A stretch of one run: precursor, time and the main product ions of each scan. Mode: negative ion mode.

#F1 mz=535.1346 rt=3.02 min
mass | Int.
---: | ---:
445.0847 | 603
355.0349 | 283
158.8391 | 137
105.1015 | 130
89.0413 | 999
82.9081 | 119
54.0608 | 137

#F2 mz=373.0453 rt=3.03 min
mass | Int.
---: | ---:
373.0461 | 395
358.9933 | 173
357.0143 | 609
282.9951 | 999
225.0077 | 199
91.0207 | 580
89.0415 | 235
74.9893 | 83
50.9574 | 72

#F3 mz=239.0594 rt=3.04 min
mass | Int.
---: | ---:
223.0280 | 999
91.0207 | 112

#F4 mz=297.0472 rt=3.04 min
mass | Int.
---: | ---:
297.0471 | 999
282.9959 | 61
281.0161 | 253
264.9847 | 441
223.0287 | 37
149.0085 | 666
92.9999 | 28

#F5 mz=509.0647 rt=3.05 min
mass | Int.
---: | ---:
449.0434 | 999
448.7617 | 256
377.0045 | 331
358.9955 | 467
342.9622 | 395
289.8113 | 273
268.9449 | 487
150.1351 | 247

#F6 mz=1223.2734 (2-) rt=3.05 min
mass | Int.
---: | ---:
1097.5179 | 94
845.7167 | 69
521.0833 | 999
473.0620 | 72
431.0318 | 182
398.9767 | 69
340.9826 | 232
282.9936 | 89
124.3691 | 74
90.7010 | 69

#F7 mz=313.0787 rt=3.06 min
mass | Int.
---: | ---:
92.9999 | 136
91.0207 | 999
74.9893 | 103

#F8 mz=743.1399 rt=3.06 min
mass | Int.
---: | ---:
653.0928 | 300
593.1232 | 107
535.8053 | 108
490.9996 | 999
425.6982 | 89
422.0645 | 95
340.9846 | 128
111.0315 | 88
89.0414 | 831

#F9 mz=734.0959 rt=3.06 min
mass | Int.
---: | ---:
709.1490 | 65
616.2977 | 69
504.2266 | 66
422.6810 | 60
337.2322 | 65
74.9762 | 47
62.0310 | 48
61.9869 | 999

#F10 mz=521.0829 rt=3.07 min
mass | Int.
---: | ---:
521.0830 | 623
505.0497 | 80
449.0424 | 63
431.0334 | 455
415.0005 | 253
398.9687 | 183
342.9632 | 75
340.9826 | 999
282.9944 | 112
89.0414 | 392

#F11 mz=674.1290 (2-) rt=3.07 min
mass | Int.
---: | ---:
493.9980 | 687
492.9971 | 283
492.0019 | 202
92.1533 | 56
61.9869 | 999

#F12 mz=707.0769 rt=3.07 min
mass | Int.
---: | ---:
642.8353 | 55
581.0463 | 82
562.5189 | 57
544.4378 | 57
490.9995 | 999
485.0709 | 54
418.2162 | 49
265.2114 | 60
215.8309 | 51
215.2501 | 49

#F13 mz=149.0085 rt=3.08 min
mass | Int.
---: | ---:
149.0085 | 999
131.0602 | 5
92.9999 | 69
74.9893 | 67

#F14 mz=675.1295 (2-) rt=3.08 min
mass | Int.
---: | ---:
494.9965 | 355
493.9998 | 96
492.9995 | 225
444.1857 | 82
405.1483 | 55
210.9608 | 60
101.1649 | 49
87.9529 | 53
61.9870 | 999
61.0168 | 43

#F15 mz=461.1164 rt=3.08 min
mass | Int.
---: | ---:
445.0853 | 98
371.0662 | 999
355.0343 | 71
339.0032 | 155
282.9941 | 65
281.0160 | 253
89.0414 | 813

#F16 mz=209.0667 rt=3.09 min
mass | Int.
---: | ---:
149.0086 | 999
145.9494 | 41

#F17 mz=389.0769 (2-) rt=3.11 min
mass | Int.
---: | ---:
347.0468 | 92
301.0066 | 113
299.0269 | 999
282.9956 | 711
208.9763 | 436
167.0364 | 126
165.0404 | 233
149.0095 | 157
59.0124 | 470
51.2450 | 88

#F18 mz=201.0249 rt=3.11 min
mass | Int.
---: | ---:
201.0249 | 105
159.0143 | 63
157.0350 | 54
59.0124 | 999

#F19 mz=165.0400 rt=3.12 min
mass | Int.
---: | ---:
165.0400 | 159
149.0085 | 999
92.9999 | 64
74.9893 | 51

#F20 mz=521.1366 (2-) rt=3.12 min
mass | Int.
---: | ---:
505.0535 | 75
449.0442 | 72
431.0327 | 430
415.0004 | 270
398.9697 | 173
371.0661 | 93
342.9611 | 96
340.9826 | 999
282.9955 | 202
89.0414 | 543

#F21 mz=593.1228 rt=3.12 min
mass | Int.
---: | ---:
593.1248 | 328
442.5433 | 59
431.0318 | 94
415.0047 | 87
413.0224 | 100
340.9839 | 172
89.0414 | 999
70.9554 | 42

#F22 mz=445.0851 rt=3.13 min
mass | Int.
---: | ---:
445.0844 | 440
439.2489 | 61
357.0148 | 104
355.0343 | 353
339.0030 | 78
282.9954 | 92
193.9674 | 59
100.0456 | 62
89.0414 | 999
85.0406 | 61

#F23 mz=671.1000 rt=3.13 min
mass | Int.
---: | ---:
490.9998 | 999

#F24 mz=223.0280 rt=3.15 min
mass | Int.
---: | ---:
223.0280 | 999
206.9965 | 25
149.0083 | 39
92.9999 | 37
74.9893 | 62

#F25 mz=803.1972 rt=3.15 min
mass | Int.
---: | ---:
713.0645 | 349
609.7913 | 357
598.9994 | 247
268.2521 | 214
223.0294 | 899
170.9777 | 205
165.0397 | 999
120.1386 | 212
94.8713 | 198
91.0209 | 300

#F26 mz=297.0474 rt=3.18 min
mass | Int.
---: | ---:
297.0474 | 999
281.0164 | 258
264.9849 | 502
149.0086 | 736
128.9613 | 70
58.9365 | 69
54.9698 | 65

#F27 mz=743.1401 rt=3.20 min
mass | Int.
---: | ---:
653.0900 | 390
565.0209 | 106
563.0372 | 155
547.0121 | 60
491.0699 | 99
491.0007 | 999
474.9619 | 56
416.9809 | 71
340.9818 | 66
89.0414 | 721

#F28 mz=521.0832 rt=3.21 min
mass | Int.
---: | ---:
521.0850 | 809
431.0329 | 428
371.0652 | 678
342.9668 | 199
340.9845 | 949
299.0266 | 222
282.9961 | 270
231.2180 | 193
89.0414 | 999
59.0123 | 338

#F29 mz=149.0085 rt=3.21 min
mass | Int.
---: | ---:
149.0085 | 999
125.8731 | 18
93.0000 | 72
91.0284 | 20
74.9893 | 50
68.0918 | 12
65.9969 | 13

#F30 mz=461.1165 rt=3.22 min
mass | Int.
---: | ---:
445.0844 | 112
371.0660 | 999
355.0349 | 71
339.0037 | 172
282.9955 | 82
281.0158 | 284
89.0414 | 791

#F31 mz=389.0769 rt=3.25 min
mass | Int.
---: | ---:
344.2842 | 127
301.0052 | 217
299.0251 | 999
282.9948 | 727
259.9792 | 128
234.1868 | 127
208.9762 | 342
183.9515 | 139
128.0755 | 149
59.0124 | 269

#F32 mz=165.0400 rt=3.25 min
mass | Int.
---: | ---:
165.0399 | 163
149.0085 | 999
92.9999 | 69
91.0207 | 41
74.9893 | 52

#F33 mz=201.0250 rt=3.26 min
mass | Int.
---: | ---:
201.0252 | 110
159.0139 | 73
157.0347 | 52
59.0124 | 999

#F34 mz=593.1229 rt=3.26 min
mass | Int.
---: | ---:
593.1251 | 432
431.0325 | 65
415.0030 | 63
413.0215 | 80
402.4362 | 65
340.9810 | 155
289.7297 | 50
271.0274 | 56
223.0278 | 69
89.0414 | 999

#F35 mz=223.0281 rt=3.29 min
mass | Int.
---: | ---:
223.0280 | 999
206.9971 | 21
194.9818 | 9
180.9643 | 5
149.0085 | 35
111.0192 | 5
92.9999 | 38
74.9893 | 39

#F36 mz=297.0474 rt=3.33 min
mass | Int.
---: | ---:
297.0478 | 999
281.0155 | 187
264.9848 | 350
193.7920 | 111
155.1788 | 96
149.0086 | 649

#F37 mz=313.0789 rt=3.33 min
mass | Int.
---: | ---:
223.0286 | 43
93.0000 | 156
91.0207 | 999
74.9893 | 110

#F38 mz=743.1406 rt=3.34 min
mass | Int.
---: | ---:
653.0920 | 276
563.0406 | 298
490.9991 | 999
409.9700 | 199
257.3187 | 233
164.1916 | 190
89.0415 | 722
84.9384 | 182
70.8902 | 172

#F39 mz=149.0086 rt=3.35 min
mass | Int.
---: | ---:
149.0085 | 999
120.9534 | 22
95.9297 | 16
92.9999 | 56
74.9894 | 59
65.9970 | 22
65.0130 | 27

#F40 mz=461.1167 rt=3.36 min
mass | Int.
---: | ---:
445.0840 | 96
371.0663 | 999
355.0345 | 50
339.0034 | 133
282.9953 | 73
281.0161 | 250
89.0414 | 835

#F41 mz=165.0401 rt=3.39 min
mass | Int.
---: | ---:
165.0399 | 156
149.0085 | 999
93.0000 | 51
74.9893 | 55

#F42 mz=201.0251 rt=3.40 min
mass | Int.
---: | ---:
201.0249 | 131
159.0139 | 86
157.0350 | 52
59.0124 | 999

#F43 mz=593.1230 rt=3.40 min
mass | Int.
---: | ---:
593.1247 | 329
340.9814 | 313
231.0374 | 222
204.0469 | 199
160.9740 | 228
148.8579 | 202
89.0412 | 999

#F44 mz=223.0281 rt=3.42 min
mass | Int.
---: | ---:
223.0280 | 999
206.9971 | 19
194.9814 | 9
180.9651 | 13
149.0081 | 37
93.0000 | 32
74.9893 | 38

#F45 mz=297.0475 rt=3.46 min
mass | Int.
---: | ---:
297.0473 | 999
264.9847 | 548
204.0547 | 190
149.0083 | 810
101.0616 | 171
81.0637 | 176
67.8804 | 158

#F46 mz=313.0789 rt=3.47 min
mass | Int.
---: | ---:
223.0287 | 51
93.0000 | 156
91.0207 | 999
74.9894 | 118

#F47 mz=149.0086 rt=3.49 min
mass | Int.
---: | ---:
149.0085 | 999
131.0599 | 22
126.1255 | 20
120.9538 | 24
92.9999 | 78
91.0111 | 20
84.0393 | 20
74.9894 | 63
65.9972 | 33
65.0130 | 40

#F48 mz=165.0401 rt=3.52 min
mass | Int.
---: | ---:
165.0400 | 162
149.0085 | 999
92.9999 | 71
91.0207 | 50
74.9893 | 57

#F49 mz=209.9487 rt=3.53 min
mass | Int.
---: | ---:
209.9486 | 321
61.9869 | 999

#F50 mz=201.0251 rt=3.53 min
mass | Int.
---: | ---:
201.0252 | 105
159.0137 | 93
157.0350 | 62
59.0124 | 999

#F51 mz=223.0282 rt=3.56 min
mass | Int.
---: | ---:
223.0280 | 999
206.9969 | 22
194.9814 | 15
149.0084 | 30
92.9998 | 32
74.9893 | 40

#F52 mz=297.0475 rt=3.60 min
mass | Int.
---: | ---:
297.0477 | 999
281.0160 | 153
265.9778 | 106
264.9852 | 320
149.0085 | 523
88.9937 | 86

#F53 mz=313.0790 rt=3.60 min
mass | Int.
---: | ---:
223.0283 | 51
93.0000 | 187
91.0207 | 999
74.9894 | 97

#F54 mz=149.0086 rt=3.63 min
mass | Int.
---: | ---:
149.0086 | 999
112.9079 | 23
98.9328 | 26
93.0000 | 79
74.9892 | 42
65.9968 | 27
65.9876 | 20
65.0130 | 64

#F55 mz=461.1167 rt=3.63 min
mass | Int.
---: | ---:
445.0843 | 94
371.0663 | 999
355.0342 | 49
339.0042 | 148
282.9958 | 79
281.0157 | 268
89.0414 | 784

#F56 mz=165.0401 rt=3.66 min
mass | Int.
---: | ---:
165.0400 | 148
149.0085 | 999
92.9999 | 72
91.0207 | 51
74.9892 | 49

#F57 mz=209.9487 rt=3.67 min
mass | Int.
---: | ---:
209.9484 | 339
61.9869 | 999

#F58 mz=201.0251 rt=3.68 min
mass | Int.
---: | ---:
201.0245 | 113
159.0138 | 78
157.0345 | 45
59.0124 | 999

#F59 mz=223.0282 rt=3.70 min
mass | Int.
---: | ---:
223.0280 | 999
206.9964 | 24
149.0085 | 35
93.0000 | 43
74.9894 | 37

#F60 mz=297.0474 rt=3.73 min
mass | Int.
---: | ---:
297.0482 | 999
289.7068 | 187
264.9847 | 558
184.1788 | 157
175.0548 | 158
149.0088 | 473
87.8824 | 148

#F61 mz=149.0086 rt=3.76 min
mass | Int.
---: | ---:
149.0085 | 999
116.0522 | 27
109.0384 | 33
93.0000 | 80
74.9892 | 61
65.9972 | 27
65.0130 | 36

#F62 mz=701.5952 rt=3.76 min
mass | Int.
---: | ---:
641.5753 | 810
564.3361 | 245
342.8833 | 218
333.3941 | 273
59.0124 | 999

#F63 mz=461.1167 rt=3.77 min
mass | Int.
---: | ---:
461.1164 | 41
445.0851 | 94
371.0660 | 999
355.0359 | 63
339.0030 | 133
282.9953 | 66
281.0157 | 236
89.0414 | 817

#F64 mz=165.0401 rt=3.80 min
mass | Int.
---: | ---:
165.0400 | 157
149.0085 | 999
93.0000 | 62
91.0206 | 41
74.9893 | 52

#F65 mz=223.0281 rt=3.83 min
mass | Int.
---: | ---:
223.0280 | 999
210.9662 | 5
206.9965 | 19
203.7747 | 5
194.9808 | 5
149.0082 | 29
92.9999 | 44
74.9893 | 37

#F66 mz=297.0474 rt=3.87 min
mass | Int.
---: | ---:
297.0463 | 999
281.0156 | 418
264.9859 | 218
263.9195 | 214
259.7479 | 165
205.7716 | 186
170.8678 | 180
149.0084 | 501
86.0043 | 168

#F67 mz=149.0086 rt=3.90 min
mass | Int.
---: | ---:
149.0085 | 999
131.0601 | 40
92.9999 | 96
74.9897 | 57
65.9970 | 76
65.0130 | 82
50.0098 | 33

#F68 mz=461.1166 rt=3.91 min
mass | Int.
---: | ---:
445.0848 | 112
371.0662 | 999
355.0350 | 59
339.0029 | 131
282.9961 | 77
281.0157 | 276
89.0414 | 767

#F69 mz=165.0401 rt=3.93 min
mass | Int.
---: | ---:
165.0400 | 153
149.0085 | 999
92.9999 | 69
91.0207 | 43
74.9893 | 47

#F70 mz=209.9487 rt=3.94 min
mass | Int.
---: | ---:
209.9485 | 382
61.9869 | 999

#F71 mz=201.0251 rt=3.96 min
mass | Int.
---: | ---:
201.0251 | 107
159.0142 | 96
157.0346 | 64
59.0124 | 999

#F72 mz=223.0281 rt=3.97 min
mass | Int.
---: | ---:
223.0280 | 999
206.9968 | 24
149.0085 | 33
93.0000 | 44
74.9892 | 39

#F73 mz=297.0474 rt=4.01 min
mass | Int.
---: | ---:
297.0479 | 999
281.0144 | 210
264.9846 | 383
188.2317 | 183
149.0087 | 684
108.1153 | 168

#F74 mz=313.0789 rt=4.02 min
mass | Int.
---: | ---:
223.0276 | 49
93.0000 | 137
91.0207 | 999
74.9893 | 95

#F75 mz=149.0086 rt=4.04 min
mass | Int.
---: | ---:
149.0086 | 999
92.9999 | 75
74.9894 | 72
65.0132 | 51

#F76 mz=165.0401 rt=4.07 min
mass | Int.
---: | ---:
165.0399 | 133
149.0085 | 999
92.9998 | 58
74.9893 | 44

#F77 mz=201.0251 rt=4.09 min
mass | Int.
---: | ---:
201.0250 | 93
159.0140 | 102
157.0351 | 59
59.0124 | 999

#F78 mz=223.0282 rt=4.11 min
mass | Int.
---: | ---:
223.0280 | 999
206.9966 | 25
194.9803 | 7
180.9659 | 6
149.0084 | 34
92.9999 | 44
74.9894 | 40

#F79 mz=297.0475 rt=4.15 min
mass | Int.
---: | ---:
297.0494 | 999
281.0160 | 262
280.2246 | 318
264.9849 | 494
149.0083 | 814
79.9858 | 246

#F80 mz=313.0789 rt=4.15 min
mass | Int.
---: | ---:
223.0288 | 55
93.0001 | 126
91.0207 | 999
74.9894 | 95

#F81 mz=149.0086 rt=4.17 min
mass | Int.
---: | ---:
149.0086 | 999
113.0435 | 33
110.9040 | 40
92.9997 | 72
74.9893 | 38
65.9970 | 61
65.0131 | 68

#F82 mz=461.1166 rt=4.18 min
mass | Int.
---: | ---:
445.0860 | 65
371.0661 | 999
355.0359 | 66
339.0051 | 145
282.9948 | 80
281.0161 | 303
89.0414 | 794

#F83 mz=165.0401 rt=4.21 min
mass | Int.
---: | ---:
165.0401 | 144
149.0085 | 999
93.0000 | 72
74.9893 | 47

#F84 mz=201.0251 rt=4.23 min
mass | Int.
---: | ---:
201.0253 | 114
159.0138 | 71
59.0124 | 999

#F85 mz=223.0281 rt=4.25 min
mass | Int.
---: | ---:
223.0280 | 999
206.9962 | 20
194.9809 | 9
171.9126 | 5
149.0086 | 37
92.9999 | 34
74.9893 | 38
59.0124 | 7

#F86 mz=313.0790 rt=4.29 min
mass | Int.
---: | ---:
92.9999 | 162
91.0207 | 999
74.9893 | 76

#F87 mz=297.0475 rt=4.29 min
mass | Int.
---: | ---:
297.0474 | 999
281.0174 | 408
264.9843 | 447
225.9151 | 190
149.0085 | 715

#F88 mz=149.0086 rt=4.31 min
mass | Int.
---: | ---:
149.0085 | 999
120.9534 | 46
92.9999 | 85
75.9717 | 36
74.9893 | 58
65.9971 | 49
65.0130 | 63
54.9430 | 26

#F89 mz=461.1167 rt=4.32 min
mass | Int.
---: | ---:
445.0860 | 97
371.0660 | 999
355.0343 | 61
339.0032 | 162
282.9952 | 53
281.0158 | 275
264.9839 | 42
89.0414 | 838

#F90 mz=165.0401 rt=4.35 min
mass | Int.
---: | ---:
165.0400 | 166
149.0085 | 999
92.9999 | 77
74.9893 | 52

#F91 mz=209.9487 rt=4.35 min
mass | Int.
---: | ---:
209.9487 | 364
61.9869 | 999

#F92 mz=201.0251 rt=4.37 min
mass | Int.
---: | ---:
201.0255 | 115
159.0141 | 68
157.0347 | 51
59.0124 | 999

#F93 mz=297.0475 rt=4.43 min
mass | Int.
---: | ---:
297.0463 | 999
264.9847 | 624
149.0086 | 884
67.8977 | 200

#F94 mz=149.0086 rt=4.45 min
mass | Int.
---: | ---:
149.0086 | 999
146.0840 | 37
132.8838 | 39
92.9999 | 110
91.0207 | 32
65.0129 | 49
62.9592 | 36

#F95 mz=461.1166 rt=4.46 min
mass | Int.
---: | ---:
445.0881 | 93
371.0659 | 999
355.0344 | 53
339.0024 | 143
282.9960 | 82
281.0161 | 277
89.0414 | 777

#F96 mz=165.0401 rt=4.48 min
mass | Int.
---: | ---:
165.0400 | 159
149.0085 | 999
92.9999 | 65
91.0207 | 48
74.9893 | 45

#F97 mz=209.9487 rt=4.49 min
mass | Int.
---: | ---:
209.9486 | 362
61.9869 | 999

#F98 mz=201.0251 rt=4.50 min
mass | Int.
---: | ---:
201.0245 | 124
159.0140 | 89
59.0124 | 999

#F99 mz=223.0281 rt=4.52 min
mass | Int.
---: | ---:
223.0281 | 999
206.9958 | 24
194.9802 | 6
180.9654 | 6
149.0086 | 36
92.9999 | 33
74.9893 | 38
59.0124 | 8

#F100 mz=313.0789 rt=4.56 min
mass | Int.
---: | ---:
92.9999 | 113
91.0207 | 999
74.9894 | 91

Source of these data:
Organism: Homo sapiens
Mass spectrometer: Thermo Scientific Q Exactive Orbitrap
Preparation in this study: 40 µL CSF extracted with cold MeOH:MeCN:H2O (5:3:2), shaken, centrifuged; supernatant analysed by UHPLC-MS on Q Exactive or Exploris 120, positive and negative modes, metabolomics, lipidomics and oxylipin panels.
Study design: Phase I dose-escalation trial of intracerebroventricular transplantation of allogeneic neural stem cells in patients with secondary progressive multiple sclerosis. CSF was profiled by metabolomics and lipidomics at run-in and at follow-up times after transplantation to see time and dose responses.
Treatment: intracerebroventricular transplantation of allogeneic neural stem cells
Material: cerebrospinal fluid
Time: run-in start (before transplantation)
Clinical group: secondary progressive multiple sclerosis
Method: lipidomics negative mode
Dataset: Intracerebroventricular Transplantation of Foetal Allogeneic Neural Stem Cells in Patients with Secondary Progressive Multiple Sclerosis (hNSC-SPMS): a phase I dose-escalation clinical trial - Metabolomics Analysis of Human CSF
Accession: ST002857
